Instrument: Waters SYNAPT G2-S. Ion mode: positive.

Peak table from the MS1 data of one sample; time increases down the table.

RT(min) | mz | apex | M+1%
2.32 | 192.088 | 5.2e2 | -
2.32 | 221.082 | 4.8e2 | -
2.34 | 301.139 | 2.4e3 | -
2.34 | 122.024 | 1.7e3 | -
2.34 | 160.043 | 8.4e2 | -
2.34 | 127.061 | 7.7e2 | -
2.34 | 208.062 | 7.3e2 | -
2.34 | 339.076 | 5.6e2 | -
2.34 | 438.163 | 5.4e2 | -
2.34 | 226.106 | 5.3e2 | -
2.36 | 283.128 | 1.8e3 | -
2.36 | 257.031 | 1.0e3 | -
2.36 | 178.025 | 8.2e2 | -
2.36 | 195.076 | 7.9e2 | -
2.36 | 229.098 | 7.8e2 | -
2.36 | 762.215 | 6.7e2 | -
2.37 | 834.238 | 2.5e3 | -
2.37 | 218.138 | 1.5e3 | -
2.37 | 314.091 | 1.3e3 | -
2.37 | 355.047 | 1.2e3 | -
2.37 | 141.066 | 7.7e2 | -
2.37 | 257.046 | 7.5e2 | -
2.37 | 228.063 | 7.1e2 | -
2.37 | 356.242 | 5.7e2 | -
2.37 | 287.148 | 5.4e2 | -
2.39 | 206.081 | 2.2e3 | -
2.39 | 449.106 | 1.3e3 | 32
2.39 | 154.086 | 1.1e3 | -
2.39 | 178.087 | 7.4e2 | -
2.39 | 836.235 | 6.2e2 | -
2.39 | 298.146 | 4.9e2 | -
2.41 | 125.071 | 9.6e2 | -
2.41 | 197.006 | 8.5e2 | -
2.41 | 253.154 | 8.1e2 | -
2.43 | 204.068 | 1.2e3 | -
2.43 | 394.148 | 8.3e2 | -
2.43 | 137.071 | 7.9e2 | -
2.43 | 368.167 | 7.8e2 | -
2.43 | 364.124 | 7.3e2 | -
2.43 | 147.091 | 6.7e2 | -
2.43 | 123.080 | 5.7e2 | -
2.43 | 810.201 | 5.2e2 | -
2.43 | 808.245 | 5.0e2 | -
2.45 | 282.133 | 1.3e3 | -
2.45 | 154.097 | 8.1e2 | -
2.45 | 190.108 | 7.1e2 | -
2.45 | 146.081 | 5.9e2 | -
2.45 | 109.101 | 5.8e2 | -
2.47 | 179.118 | 1.4e3 | -
2.47 | 712.201 | 1.0e3 | -
2.47 | 633.681 | 6.4e2 | -
2.47 | 283.074 | 5.8e2 | -
2.47 | 802.216 | 5.2e2 | -
2.47 | 310.175 | 4.9e2 | -
2.49 | 799.738 | 1.7e3 | 65
2.49 | 641.694 | 7.8e2 | -
2.49 | 721.215 | 7.4e2 | -
2.49 | 111.092 | 7.0e2 | -
2.49 | 791.725 | 6.4e2 | 100
2.49 | 210.149 | 5.0e2 | -
2.51 | 160.076 | 2.6e3 | -
2.51 | 633.181 | 2.5e3 | 24
2.51 | 259.101 | 6.5e2 | -
2.51 | 688.199 | 6.1e2 | -
2.52 | 791.224 | 1.6e3 | 39
2.54 | 720.718 | 1.3e3 | -
2.54 | 186.076 | 1.0e3 | -
2.54 | 140.107 | 7.3e2 | -
2.54 | 299.159 | 7.0e2 | -
2.56 | 152.071 | 1.8e3 | 12
2.56 | 239.139 | 1.5e3 | -
2.56 | 230.139 | 1.1e3 | -
2.56 | 355.039 | 5.7e2 | -
2.57 | 167.070 | 6.9e2 | -
2.57 | 267.134 | 6.0e2 | -
2.57 | 270.094 | 5.7e2 | -
2.59 | 134.096 | 1.3e3 | -
2.59 | 162.091 | 5.5e2 | -
2.61 | 835.238 | 1.6e3 | -
2.61 | 687.200 | 1.4e3 | -
2.61 | 113.023 | 1.3e3 | -
2.61 | 493.164 | 5.4e2 | -
2.61 | 220.097 | 5.2e2 | -
2.61 | 261.123 | 5.1e2 | -
2.63 | 191.118 | 1.1e3 | -
2.64 | 179.118 | 1.3e3 | -
2.64 | 254.103 | 4.9e2 | -
2.66 | 237.123 | 2.2e3 | -
2.66 | 175.123 | 2.1e3 | -
2.66 | 219.113 | 1.3e3 | -
2.66 | 280.137 | 7.4e2 | -
2.66 | 179.070 | 6.7e2 | -
2.66 | 164.057 | 5.6e2 | -
2.66 | 144.066 | 5.0e2 | -
2.66 | 163.111 | 4.8e2 | -
2.68 | 233.128 | 6.6e2 | -
2.68 | 808.265 | 5.8e2 | -
2.68 | 114.067 | 5.0e2 | -
2.69 | 186.112 | 2.3e3 | -
2.69 | 808.251 | 2.2e3 | 49
2.69 | 192.102 | 1.5e3 | 22
2.69 | 148.112 | 1.1e3 | -
2.69 | 234.149 | 8.2e2 | -
2.69 | 309.144 | 6.7e2 | -
2.72 | 126.022 | 2.3e3 | -
2.72 | 729.229 | 2.0e3 | 23
2.72 | 116.046 | 1.6e3 | -
2.72 | 206.118 | 9.0e2 | -
2.72 | 255.134 | 8.9e2 | -
2.72 | 729.730 | 8.0e2 | 55
2.72 | 387.125 | 6.0e2 | -
2.72 | 318.098 | 5.7e2 | -
2.72 | 146.097 | 5.5e2 | -
2.72 | 182.046 | 5.2e2 | -
2.72 | 671.138 | 5.0e2 | -
2.72 | 116.107 | 5.0e2 | -
2.74 | 209.117 | 9.5e2 | -
2.74 | 227.128 | 5.4e2 | -
2.76 | 191.107 | 8.1e2 | -
2.76 | 513.094 | 5.4e2 | -
2.76 | 145.028 | 5.1e2 | -
2.76 | 171.086 | 4.8e2 | -
2.77 | 168.032 | 5.8e2 | -
2.79 | 183.068 | 5.5e2 | -
2.81 | 170.093 | 1.8e3 | -
2.81 | 177.102 | 1.4e3 | -
2.81 | 158.097 | 6.3e2 | -
2.81 | 127.087 | 5.5e2 | -
2.81 | 268.154 | 5.3e2 | -
2.81 | 108.011 | 4.8e2 | -
2.83 | 149.108 | 1.9e3 | -
2.83 | 109.065 | 1.6e3 | -
2.83 | 177.055 | 1.1e3 | -
2.83 | 184.097 | 1.1e3 | -
2.83 | 359.124 | 8.2e2 | -
2.83 | 177.127 | 8.0e2 | -
2.83 | 206.045 | 7.6e2 | -
2.83 | 178.053 | 6.1e2 | -
2.83 | 135.117 | 5.5e2 | -
2.83 | 309.112 | 5.0e2 | -
2.84 | 437.165 | 7.3e2 | -
2.86 | 448.095 | 1.1e3 | -
2.86 | 191.144 | 4.8e2 | -
2.89 | 445.054 | 1.4e3 | -
2.89 | 122.060 | 8.2e2 | -
2.89 | 148.133 | 7.0e2 | -
2.89 | 175.072 | 6.6e2 | -
2.89 | 108.045 | 6.2e2 | -
2.91 | 180.102 | 2.3e3 | -
2.91 | 208.096 | 1.0e3 | -
2.91 | 161.136 | 7.8e2 | -
2.91 | 836.239 | 7.1e2 | -
2.91 | 158.060 | 5.6e2 | -
2.93 | 135.055 | 1.8e3 | -
2.95 | 233.092 | 2.6e3 | 16
2.95 | 181.061 | 2.0e3 | -
2.95 | 106.029 | 1.0e3 | -
2.95 | 791.573 | 5.7e2 | -
2.96 | 126.055 | 2.2e3 | -
2.96 | 177.043 | 9.8e2 | -
2.96 | 400.268 | 6.1e2 | -
2.96 | 610.054 | 5.0e2 | -
2.96 | 226.180 | 4.7e2 | -
2.99 | 150.077 | 2.2e3 | -
2.99 | 336.053 | 1.8e3 | -
2.99 | 195.113 | 1.6e3 | -
2.99 | 550.062 | 8.6e2 | -
2.99 | 104.107 | 6.4e2 | -
3.01 | 607.059 | 2.2e3 | -
3.01 | 713.065 | 2.0e3 | -
3.01 | 391.053 | 2.0e3 | -
3.01 | 140.107 | 1.2e3 | -
3.01 | 186.112 | 1.1e3 | -
3.01 | 716.061 | 9.1e2 | -
3.01 | 339.048 | 8.7e2 | -
3.01 | 603.064 | 7.3e2 | -
3.01 | 312.546 | 7.0e2 | -
3.01 | 819.737 | 6.5e2 | -
3.01 | 818.405 | 5.1e2 | -
3.01 | 420.549 | 5.1e2 | -
3.01 | 524.558 | 4.8e2 | -
3.03 | 442.058 | 1.6e3 | 36
3.03 | 216.123 | 1.5e3 | -
3.03 | 554.055 | 1.4e3 | -
3.03 | 473.553 | 1.2e3 | -
3.03 | 821.074 | 7.7e2 | -
3.03 | 474.551 | 7.6e2 | -
3.03 | 389.055 | 7.5e2 | -
3.03 | 198.112 | 7.3e2 | -
3.03 | 417.554 | 5.4e2 | -
3.04 | 146.118 | 9.4e2 | -
3.04 | 555.054 | 9.3e2 | -
3.04 | 125.080 | 6.2e2 | -
3.04 | 739.564 | 5.5e2 | -
3.04 | 418.551 | 5.2e2 | -
3.06 | 551.060 | 1.4e3 | -
3.06 | 471.555 | 1.1e3 | -
3.06 | 835.245 | 7.5e2 | -
3.06 | 740.564 | 6.6e2 | -
3.06 | 820.400 | 6.6e2 | -
3.06 | 579.559 | 5.4e2 | -
3.06 | 337.051 | 5.3e2 | -
3.06 | 717.061 | 5.3e2 | -
3.06 | 821.731 | 5.1e2 | -
3.08 | 393.050 | 1.8e3 | -
3.08 | 553.056 | 1.3e3 | -
3.08 | 395.047 | 9.7e2 | -
3.08 | 823.065 | 6.3e2 | -
3.08 | 398.252 | 6.2e2 | -
3.08 | 526.555 | 5.1e2 | -
3.09 | 497.059 | 2.6e3 | -
3.09 | 605.062 | 2.2e3 | -
3.09 | 715.062 | 1.6e3 | -
3.09 | 712.066 | 1.4e3 | -
3.09 | 503.050 | 1.3e3 | -
3.09 | 711.068 | 1.2e3 | -
3.09 | 604.063 | 1.1e3 | -
3.09 | 609.055 | 1.1e3 | -
3.09 | 418.554 | 6.9e2 | -
3.09 | 311.548 | 6.7e2 | -
3.09 | 505.047 | 6.0e2 | -
3.09 | 527.554 | 6.0e2 | -
3.09 | 817.072 | 6.0e2 | -
3.09 | 660.060 | 5.7e2 | -
3.11 | 606.060 | 2.1e3 | -
3.11 | 552.058 | 1.8e3 | -
3.11 | 447.050 | 1.4e3 | -
3.11 | 472.554 | 1.4e3 | -
3.11 | 342.044 | 1.4e3 | -
3.11 | 821.066 | 1.1e3 | -
3.11 | 819.072 | 1.1e3 | -
3.11 | 495.063 | 8.7e2 | -
3.11 | 285.047 | 8.6e2 | -
3.11 | 498.056 | 7.5e2 | -
3.11 | 470.557 | 7.3e2 | -
3.11 | 556.052 | 6.9e2 | -
3.11 | 419.550 | 6.5e2 | -
3.11 | 287.044 | 6.3e2 | -
3.11 | 283.050 | 5.7e2 | -
3.11 | 341.045 | 5.5e2 | -
3.11 | 766.065 | 5.1e2 | -
3.11 | 792.569 | 5.1e2 | -
3.13 | 714.063 | 1.5e3 | -
3.13 | 608.057 | 1.2e3 | -
3.13 | 179.040 | 8.5e2 | -
3.13 | 730.069 | 5.7e2 | -
3.15 | 658.064 | 5.5e2 | -
3.18 | 124.040 | 7.0e2 | -
3.20 | 114.055 | 6.7e2 | -
3.21 | 178.053 | 1.4e3 | -
3.21 | 179.070 | 1.2e3 | -
3.21 | 182.048 | 1.1e3 | -
3.21 | 269.094 | 7.3e2 | -
3.21 | 205.097 | 6.8e2 | -
3.21 | 138.051 | 6.1e2 | -
3.21 | 350.122 | 5.4e2 | -
3.21 | 254.102 | 4.8e2 | -
3.23 | 172.097 | 1.8e3 | -
3.23 | 177.054 | 1.2e3 | -
3.23 | 137.060 | 1.1e3 | -
3.23 | 126.091 | 7.6e2 | -
3.23 | 164.037 | 7.6e2 | -
3.23 | 226.143 | 7.5e2 | -
3.23 | 149.096 | 6.9e2 | -
3.23 | 223.108 | 5.9e2 | -
3.23 | 151.112 | 5.4e2 | -
3.23 | 122.026 | 5.1e2 | -
3.23 | 166.072 | 5.0e2 | -
3.26 | 181.086 | 1.8e3 | -
3.26 | 255.134 | 1.5e3 | -
3.26 | 239.139 | 1.2e3 | -
3.26 | 489.101 | 1.0e3 | -
3.26 | 290.148 | 5.8e2 | -
3.28 | 158.096 | 7.6e2 | -
3.28 | 313.070 | 6.4e2 | -
3.28 | 160.076 | 5.1e2 | -
3.28 | 145.028 | 5.0e2 | -
3.29 | 266.139 | 1.8e3 | 21
3.29 | 317.214 | 7.4e2 | -
3.29 | 272.092 | 4.9e2 | -
3.31 | 190.122 | 2.5e3 | -
3.31 | 299.160 | 2.5e3 | 19
3.31 | 187.123 | 2.1e3 | 20
3.31 | 515.537 | 1.1e3 | -
3.31 | 265.154 | 7.8e2 | -
3.31 | 285.117 | 6.0e2 | -
3.31 | 427.172 | 5.2e2 | -
3.31 | 404.110 | 4.9e2 | -
3.33 | 375.258 | 1.1e3 | -
3.33 | 433.112 | 1.1e3 | 36
3.33 | 174.091 | 7.3e2 | -
3.33 | 279.094 | 7.3e2 | -
3.33 | 329.153 | 6.7e2 | -
3.33 | 337.099 | 5.1e2 | -
3.33 | 253.155 | 5.0e2 | -
3.33 | 121.101 | 4.9e2 | -
3.35 | 207.113 | 2.1e3 | 15
3.35 | 134.097 | 1.8e3 | -
3.35 | 259.096 | 1.7e3 | 22
3.35 | 177.164 | 1.2e3 | -
3.35 | 175.148 | 1.2e3 | -
3.35 | 225.160 | 8.2e2 | -
3.35 | 411.198 | 7.8e2 | -
3.35 | 130.050 | 7.8e2 | -
3.35 | 233.157 | 7.6e2 | -
3.35 | 162.092 | 6.8e2 | -
3.35 | 208.098 | 6.7e2 | -
3.35 | 240.123 | 6.5e2 | -
3.35 | 163.123 | 6.4e2 | -
3.35 | 281.148 | 6.1e2 | -
3.35 | 287.196 | 5.7e2 | -
3.35 | 273.047 | 5.2e2 | -
3.36 | 219.113 | 2.3e3 | 20
3.36 | 191.118 | 2.0e3 | -
3.36 | 274.108 | 1.4e3 | -
3.36 | 174.149 | 1.0e3 | -
3.36 | 233.129 | 9.3e2 | -
3.36 | 206.045 | 8.8e2 | -
3.36 | 368.171 | 7.9e2 | -
3.36 | 146.097 | 7.9e2 | -
3.36 | 409.183 | 7.0e2 | -
3.36 | 173.081 | 6.3e2 | -
3.36 | 306.130 | 5.8e2 | -
3.36 | 184.043 | 5.5e2 | -
3.36 | 307.044 | 5.5e2 | -
3.36 | 551.631 | 5.1e2 | -
3.36 | 321.141 | 4.9e2 | -
3.36 | 211.145 | 4.7e2 | -
3.38 | 192.102 | 2.5e3 | -
3.38 | 324.154 | 1.4e3 | -
3.38 | 268.300 | 1.4e3 | -
3.38 | 181.097 | 1.1e3 | -
3.38 | 301.116 | 1.0e3 | -
3.38 | 261.124 | 9.5e2 | -
3.38 | 209.128 | 8.3e2 | -
3.38 | 322.105 | 6.8e2 | -
3.38 | 199.108 | 6.4e2 | -
3.38 | 256.154 | 6.3e2 | -
3.38 | 407.167 | 6.0e2 | -
3.38 | 328.211 | 5.6e2 | -
3.38 | 205.096 | 5.4e2 | -
3.38 | 176.107 | 5.3e2 | -
3.38 | 282.132 | 5.3e2 | -
3.38 | 330.228 | 5.2e2 | -
3.38 | 220.096 | 5.0e2 | -
3.38 | 161.107 | 5.0e2 | -
3.38 | 218.092 | 4.9e2 | -
3.38 | 223.144 | 4.9e2 | -
3.38 | 435.127 | 4.8e2 | -
3.40 | 372.238 | 2.6e3 | -
3.40 | 246.170 | 1.2e3 | -
3.40 | 195.112 | 9.8e2 | -
3.40 | 331.132 | 9.2e2 | -
3.40 | 238.106 | 9.2e2 | -
3.40 | 149.060 | 8.7e2 | -
3.40 | 297.167 | 8.6e2 | -
3.40 | 416.263 | 8.5e2 | -
3.40 | 133.101 | 8.2e2 | -
3.40 | 555.309 | 7.8e2 | -
3.40 | 487.506 | 7.6e2 | -
3.40 | 363.162 | 7.6e2 | -
3.40 | 198.113 | 6.8e2 | -
3.40 | 224.090 | 6.4e2 | -
3.40 | 258.082 | 6.4e2 | -
3.40 | 291.131 | 6.0e2 | -
3.40 | 297.088 | 5.6e2 | -
3.40 | 238.146 | 5.6e2 | -
3.40 | 168.066 | 4.8e2 | -
3.41 | 152.057 | 2.1e3 | -
3.41 | 146.060 | 1.8e3 | 13
3.41 | 247.075 | 1.6e3 | -
3.41 | 285.122 | 1.1e3 | -
3.41 | 136.076 | 1.0e3 | -
3.41 | 200.128 | 9.9e2 | -
3.41 | 196.097 | 8.8e2 | -
3.41 | 302.197 | 8.2e2 | -
3.41 | 162.055 | 8.2e2 | -
3.41 | 176.165 | 7.6e2 | -
3.41 | 224.128 | 7.2e2 | -
3.41 | 252.141 | 7.1e2 | -
3.41 | 166.073 | 7.0e2 | -
3.41 | 445.114 | 6.5e2 | -
3.41 | 315.137 | 6.3e2 | -
3.41 | 193.133 | 6.0e2 | -
3.41 | 227.139 | 4.9e2 | -
3.43 | 158.027 | 1.3e3 | -
3.43 | 285.144 | 1.3e3 | -
3.43 | 290.151 | 1.3e3 | -
3.43 | 193.098 | 1.1e3 | -
3.43 | 463.254 | 1.1e3 | -
3.43 | 225.123 | 7.7e2 | -
3.43 | 296.197 | 7.1e2 | -
3.43 | 267.120 | 6.7e2 | -
3.43 | 152.107 | 5.6e2 | -
3.43 | 341.180 | 5.4e2 | -
3.45 | 283.111 | 1.2e3 | -
3.45 | 182.118 | 9.1e2 | -
3.45 | 154.123 | 8.5e2 | -
3.45 | 154.072 | 8.2e2 | -
3.45 | 269.081 | 6.0e2 | -
